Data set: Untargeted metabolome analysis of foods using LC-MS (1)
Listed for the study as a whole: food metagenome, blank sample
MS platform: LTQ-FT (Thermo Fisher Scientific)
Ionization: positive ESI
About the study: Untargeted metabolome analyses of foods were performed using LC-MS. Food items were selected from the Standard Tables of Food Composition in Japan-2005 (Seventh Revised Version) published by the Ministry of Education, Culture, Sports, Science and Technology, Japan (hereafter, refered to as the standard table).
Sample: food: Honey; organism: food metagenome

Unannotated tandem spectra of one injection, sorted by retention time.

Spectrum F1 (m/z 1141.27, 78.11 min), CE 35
mass <- c(530.0959, 737.5714, 833.6862, 856.6655, 919.3971, 950.0470, 991.4030, 1022.6152, 1033.1581, 1052.4457, 1092.3840, 1123.7273)
relInt <- c(23, 21, 38, 38, 84, 54, 26, 60, 14, 29, 41, 100)

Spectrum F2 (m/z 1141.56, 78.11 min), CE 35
mass <- c(496.3430, 626.4178, 700.1516, 732.3722, 734.5704, 745.0552, 787.2885, 833.8597, 878.1348, 900.6488, 906.6318, 939.1709, 956.2704, 962.5771, 966.6016, 968.2817, 987.1237, 1025.4929, 1082.0616, 1094.3206, 1098.5686, 1112.6085, 1117.2051, 1117.8281, 1123.0677)
relInt <- c(4, 24, 9, 13, 17, 6, 7, 14, 21, 26, 42, 27, 12, 4, 6, 13, 18, 11, 7, 42, 7, 53, 51, 4, 100)

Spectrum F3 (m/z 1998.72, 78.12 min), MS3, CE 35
mass <- c(1807.6504, 1878.3755, 1898.6426, 1905.7493, 1910.8652, 1925.5544, 1927.8625, 1932.6782, 1934.2634, 1937.6023, 1939.0803, 1940.1521, 1947.9028, 1954.1833, 1958.8926, 1960.3835, 1961.5630, 1964.2737, 1968.0320, 1971.4878, 1973.7258, 1975.3813, 1977.3892, 1980.8372, 1992.3501, 1994.7063, 1995.7532, 1998.6902)
relInt <- c(7, 8, 60, 15, 8, 6, 5, 5, 52, 4, 6, 6, 13, 100, 12, 8, 4, 39, 7, 26, 6, 4, 18, 17, 9, 5, 5, 15)

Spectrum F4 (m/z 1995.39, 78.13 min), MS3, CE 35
mass <- c(1812.9568, 1861.7283, 1869.5024, 1887.5146, 1890.5476, 1894.7947, 1896.5334, 1911.6311, 1912.5930, 1940.6919, 1943.1848, 1945.6777, 1947.0371, 1949.0320, 1951.8562, 1954.3611, 1957.8789, 1959.3103, 1965.1541, 1975.0764, 1975.9258, 1976.9668, 1982.6653, 1983.2681, 1985.3674, 1988.2847, 1991.0471, 1993.5618)
relInt <- c(10, 14, 9, 15, 11, 7, 30, 11, 11, 16, 7, 24, 9, 7, 18, 7, 9, 56, 15, 37, 22, 27, 100, 7, 78, 44, 36, 12)

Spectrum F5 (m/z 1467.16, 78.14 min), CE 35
mass <- c(1395.8638, 1451.3562)
relInt <- c(30, 100)

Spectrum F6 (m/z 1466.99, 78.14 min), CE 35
mass <- c(454.7427, 486.8980, 874.3770, 1336.5193, 1354.1740)
relInt <- c(25, 15, 61, 49, 100)

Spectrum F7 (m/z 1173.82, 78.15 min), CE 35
mass <- c(643.3269, 660.3356, 756.3450, 862.4479, 898.5657, 954.3015, 966.3301, 1005.3760, 1006.0641, 1016.6370, 1023.2905, 1028.3040, 1041.6216, 1073.2952, 1105.9293, 1125.9427, 1149.7571, 1151.9678, 1154.3013, 1155.4573, 1156.1915, 1159.1595)
relInt <- c(5, 6, 4, 6, 8, 28, 7, 4, 6, 8, 8, 21, 11, 4, 11, 17, 14, 25, 8, 100, 7, 4)

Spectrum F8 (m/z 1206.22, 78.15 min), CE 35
mass <- c(608.4283, 636.2322, 875.6177, 887.2307, 893.9894, 926.0688, 1008.4230, 1042.0557, 1059.0330, 1079.2117, 1125.5939, 1158.4951, 1166.2866, 1174.7283, 1175.6975, 1184.2949, 1187.8269, 1189.6086)
relInt <- c(14, 5, 5, 5, 4, 12, 14, 24, 9, 5, 7, 5, 6, 6, 6, 25, 100, 12)

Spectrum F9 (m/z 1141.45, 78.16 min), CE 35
mass <- c(431.8962, 459.8464, 660.5624, 749.1936, 839.9204, 844.6416, 853.3422, 890.2517, 983.7296, 1093.7975, 1102.6453, 1119.7991, 1123.1990)
relInt <- c(5, 7, 11, 10, 42, 15, 34, 17, 11, 40, 27, 90, 100)

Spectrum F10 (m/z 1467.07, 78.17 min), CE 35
mass <- c(680.8669, 806.4170, 818.8198, 1169.6921, 1243.0302)
relInt <- c(19, 33, 12, 55, 100)

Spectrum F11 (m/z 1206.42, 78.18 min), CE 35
mass <- c(906.2380, 990.3452, 996.1389, 1006.5094, 1014.1174, 1014.8499, 1025.4279, 1035.4594, 1047.4326, 1058.2439, 1064.1110, 1082.4810, 1119.6876, 1121.4355, 1137.1143, 1139.1440, 1158.5354, 1159.4589, 1182.0612, 1184.8401, 1187.8608, 1188.9258)
relInt <- c(12, 8, 11, 5, 7, 6, 4, 18, 6, 15, 9, 5, 4, 5, 7, 13, 67, 10, 26, 7, 100, 13)

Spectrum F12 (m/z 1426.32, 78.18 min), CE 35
mass <- c(680.3073, 702.2705, 1045.4105, 1407.9744)
relInt <- c(47, 24, 18, 100)

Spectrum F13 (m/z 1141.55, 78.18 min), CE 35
mass <- c(638.3339, 749.7291, 874.6425, 900.7155, 906.0646, 953.9591, 962.4883, 1011.6190, 1031.5320, 1117.5385, 1123.0248)
relInt <- c(18, 10, 27, 9, 22, 6, 42, 12, 55, 30, 100)

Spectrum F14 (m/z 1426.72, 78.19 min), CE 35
mass <- c(1402.2205)
relInt <- c(100)

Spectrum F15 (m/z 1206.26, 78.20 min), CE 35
mass <- c(1058.1870, 1070.1953, 1088.7192, 1139.0962, 1146.4692, 1149.2024, 1158.3662, 1159.4121, 1164.1246, 1187.9083, 1190.7540)
relInt <- c(4, 5, 8, 7, 8, 6, 63, 10, 5, 100, 5)

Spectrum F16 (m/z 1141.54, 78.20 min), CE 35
mass <- c(438.0728, 688.3646, 853.4474, 917.6903, 923.5769, 1070.0980, 1082.4113, 1123.1699, 1126.5631)
relInt <- c(5, 9, 13, 4, 7, 7, 5, 100, 4)

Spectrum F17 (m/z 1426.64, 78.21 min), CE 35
mass <- c(567.3820, 864.3109, 1110.7015, 1220.7356, 1223.4855, 1380.7869, 1400.3022, 1408.7433)
relInt <- c(19, 31, 11, 45, 56, 11, 49, 100)

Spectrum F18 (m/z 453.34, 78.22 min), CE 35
mass <- c(187.1964, 202.8188, 213.0675, 214.9254, 233.1696, 247.1552, 265.3294, 299.1404, 389.3457, 395.3209, 397.4740, 407.4373, 409.4814, 417.3679, 423.2531, 435.2888, 436.3405)
relInt <- c(6, 4, 4, 8, 4, 6, 5, 4, 15, 21, 6, 93, 11, 5, 11, 100, 5)

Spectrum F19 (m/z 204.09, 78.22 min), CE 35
mass <- c(95.9767, 113.9979, 126.0200, 137.9055, 143.9686, 150.0465, 156.0312, 167.9712, 186.0470)
relInt <- c(17, 70, 19, 41, 14, 15, 20, 100, 36)

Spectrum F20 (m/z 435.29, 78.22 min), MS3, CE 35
mass <- c(128.1663, 145.1448, 180.9219, 215.2411, 227.2905, 229.4380, 239.3191, 244.8152, 253.1690, 257.4632, 265.3395, 266.9895, 270.8276, 279.1098, 282.1824, 297.5361, 313.2239, 325.5072, 327.3173, 331.1750, 335.5595, 341.2350, 377.4980, 379.4294, 389.2751, 397.3053, 407.4830, 417.3628)
relInt <- c(7, 19, 7, 19, 29, 13, 23, 10, 16, 14, 31, 13, 26, 15, 8, 40, 11, 23, 11, 11, 31, 9, 18, 36, 100, 24, 45, 57)

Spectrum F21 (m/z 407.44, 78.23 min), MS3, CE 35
mass <- c(118.9661, 136.4388, 185.0930, 187.0958, 209.3286, 225.2581, 227.2688, 239.1401, 253.2391, 275.1788, 299.3353, 310.8655, 313.2173, 335.0624, 347.6416, 349.3712, 389.5239)
relInt <- c(24, 12, 46, 30, 9, 16, 43, 22, 65, 10, 44, 22, 35, 20, 14, 100, 18)

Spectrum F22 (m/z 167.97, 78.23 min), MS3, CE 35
mass <- c(110.0141, 121.9891, 126.1005, 137.8994, 150.0453)
relInt <- c(100, 15, 79, 26, 75)

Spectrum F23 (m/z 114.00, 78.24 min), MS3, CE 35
mass <- c(95.9492)
relInt <- c(100)

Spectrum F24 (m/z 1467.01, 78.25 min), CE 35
mass <- c(546.7102, 778.2735, 820.8586)
relInt <- c(79, 100, 91)

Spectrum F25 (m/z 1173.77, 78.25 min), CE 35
mass <- c(400.1690, 626.3094, 916.7310, 942.1951, 960.3956, 1122.8459, 1126.0542, 1148.3219, 1155.3811, 1159.3911)
relInt <- c(6, 5, 10, 6, 10, 5, 81, 11, 100, 5)

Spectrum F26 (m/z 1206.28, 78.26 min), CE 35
mass <- c(823.1724, 862.5815, 949.4576, 990.4032, 992.9167, 1070.0492, 1082.5232, 1093.4227, 1119.2031, 1136.7743, 1146.1377, 1146.8595, 1158.7809, 1163.8665, 1182.1215, 1187.8434)
relInt <- c(31, 12, 9, 27, 10, 29, 5, 4, 38, 6, 15, 17, 21, 15, 61, 100)

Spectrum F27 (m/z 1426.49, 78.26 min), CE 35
mass <- c(1199.7954, 1360.9094)
relInt <- c(80, 100)

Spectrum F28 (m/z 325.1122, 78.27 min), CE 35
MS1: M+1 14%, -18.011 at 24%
mass <- c(117.1222, 127.0453, 162.8410, 216.9859, 252.9093, 268.2759, 269.2101, 270.8767, 286.3348, 288.8145, 307.1338)
relInt <- c(4, 8, 6, 9, 6, 34, 37, 17, 5, 100, 16)

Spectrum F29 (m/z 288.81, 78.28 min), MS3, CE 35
mass <- c(240.9274)
relInt <- c(100)

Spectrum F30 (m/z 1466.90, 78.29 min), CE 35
mass <- c(630.7007, 750.4717, 886.9098, 945.6111, 998.2306, 1034.5159, 1396.0459, 1448.7183)
relInt <- c(17, 49, 47, 58, 100, 99, 40, 55)

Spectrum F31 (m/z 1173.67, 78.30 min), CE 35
mass <- c(627.4583, 692.7034, 732.4022, 753.5034, 960.2017, 981.2499, 999.7595, 1022.2661, 1031.2002, 1060.3082, 1080.8463, 1125.9165, 1127.1530, 1149.8605, 1151.4866, 1155.2612, 1158.8691)
relInt <- c(11, 6, 12, 5, 24, 22, 25, 34, 6, 5, 22, 38, 17, 46, 43, 100, 13)

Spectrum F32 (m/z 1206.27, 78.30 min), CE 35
mass <- c(405.0825, 636.2048, 885.6622, 898.6669, 910.8655, 1008.6433, 1014.0289, 1017.7766, 1023.7406, 1035.7024, 1058.6205, 1076.5750, 1082.5149, 1117.1506, 1152.3789, 1156.1934, 1158.3484, 1160.1389, 1182.2786, 1184.4048, 1187.8037, 1188.5579, 1194.8428)
relInt <- c(4, 12, 23, 18, 12, 44, 7, 19, 8, 12, 27, 17, 37, 28, 18, 12, 22, 10, 19, 74, 100, 20, 4)

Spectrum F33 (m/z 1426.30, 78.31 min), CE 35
mass <- c(696.5270)
relInt <- c(100)

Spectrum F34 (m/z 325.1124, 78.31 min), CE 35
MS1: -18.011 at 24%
mass <- c(144.8811, 213.2656, 216.8122, 252.8914, 258.9922, 268.2061, 269.1897, 270.9983, 277.8632, 283.2346, 288.7614, 297.1183, 307.1147)
relInt <- c(5, 6, 10, 8, 12, 64, 54, 18, 5, 4, 100, 4, 37)

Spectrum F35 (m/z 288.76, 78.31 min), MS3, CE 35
mass <- c(144.9159)
relInt <- c(100)

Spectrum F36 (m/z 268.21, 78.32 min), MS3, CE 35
mass <- c(212.1682, 213.3093)
relInt <- c(100, 6)

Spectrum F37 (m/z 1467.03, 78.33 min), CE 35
mass <- c(753.7684, 1189.4829, 1249.6722, 1328.1997, 1329.8478, 1337.5337, 1375.0336, 1439.5729)
relInt <- c(13, 20, 24, 53, 100, 36, 13, 58)

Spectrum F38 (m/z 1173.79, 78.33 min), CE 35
mass <- c(863.6003, 887.2307, 914.1177, 966.3376, 994.2219, 1000.5798, 1010.2228, 1010.9202, 1028.0760, 1090.0874, 1103.0504, 1105.7502, 1126.1953, 1155.4961)
relInt <- c(5, 4, 9, 9, 9, 6, 7, 4, 6, 10, 4, 11, 31, 100)

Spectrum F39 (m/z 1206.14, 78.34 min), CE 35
mass <- c(608.2361, 907.7059, 921.8362, 1182.2406, 1187.8098, 1188.5740)
relInt <- c(20, 6, 12, 60, 100, 10)

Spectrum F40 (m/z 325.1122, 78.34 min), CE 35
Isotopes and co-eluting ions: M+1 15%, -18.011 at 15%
mass <- c(144.8448, 162.8169, 213.1375, 231.2442, 253.2144, 258.7741, 268.1399, 269.2186, 271.0772, 289.0943, 307.1748)
relInt <- c(5, 13, 7, 4, 10, 18, 83, 100, 28, 90, 50)

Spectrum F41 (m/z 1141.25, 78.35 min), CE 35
mass <- c(1042.7278, 1062.7203, 1121.9836, 1122.9674)
relInt <- c(18, 19, 21, 100)

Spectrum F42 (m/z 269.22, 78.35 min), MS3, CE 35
mass <- c(212.1630, 213.1878)
relInt <- c(31, 100)

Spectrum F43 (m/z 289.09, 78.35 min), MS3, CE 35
mass <- c(231.3620, 242.9379)
relInt <- c(79, 100)

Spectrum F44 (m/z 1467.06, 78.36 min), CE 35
mass <- c(1420.1239)
relInt <- c(100)

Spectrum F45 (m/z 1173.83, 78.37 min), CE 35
mass <- c(801.4026, 862.8354, 954.0199, 1001.5537, 1004.2590, 1022.2316, 1022.8699, 1028.5366, 1105.5762, 1125.9612, 1155.4338, 1158.7584)
relInt <- c(9, 5, 15, 8, 11, 21, 8, 11, 9, 82, 100, 4)

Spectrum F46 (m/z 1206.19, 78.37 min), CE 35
mass <- c(980.1619, 1054.5603, 1075.2784, 1169.7939, 1175.9666, 1188.1057, 1188.8416, 1191.0509)
relInt <- c(6, 29, 12, 6, 4, 100, 22, 6)

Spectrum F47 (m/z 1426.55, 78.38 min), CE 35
mass <- c(869.8457)
relInt <- c(100)

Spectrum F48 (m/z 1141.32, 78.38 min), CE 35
mass <- c(400.3121, 863.6691, 1087.3601, 1115.6143, 1123.0088)
relInt <- c(36, 5, 8, 7, 100)

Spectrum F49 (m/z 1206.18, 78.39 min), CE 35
mass <- c(1034.8514, 1047.2107, 1053.3752, 1119.1050, 1187.7595)
relInt <- c(34, 32, 61, 41, 100)

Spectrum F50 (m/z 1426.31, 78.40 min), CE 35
mass <- c(961.8048, 1178.9519, 1203.7134, 1347.8873)
relInt <- c(87, 61, 91, 100)

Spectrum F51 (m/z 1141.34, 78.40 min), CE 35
mass <- c(640.9037, 868.0946, 939.0865, 999.4467, 1051.7247, 1081.9204, 1093.6942, 1122.9672)
relInt <- c(6, 15, 24, 10, 4, 13, 11, 100)
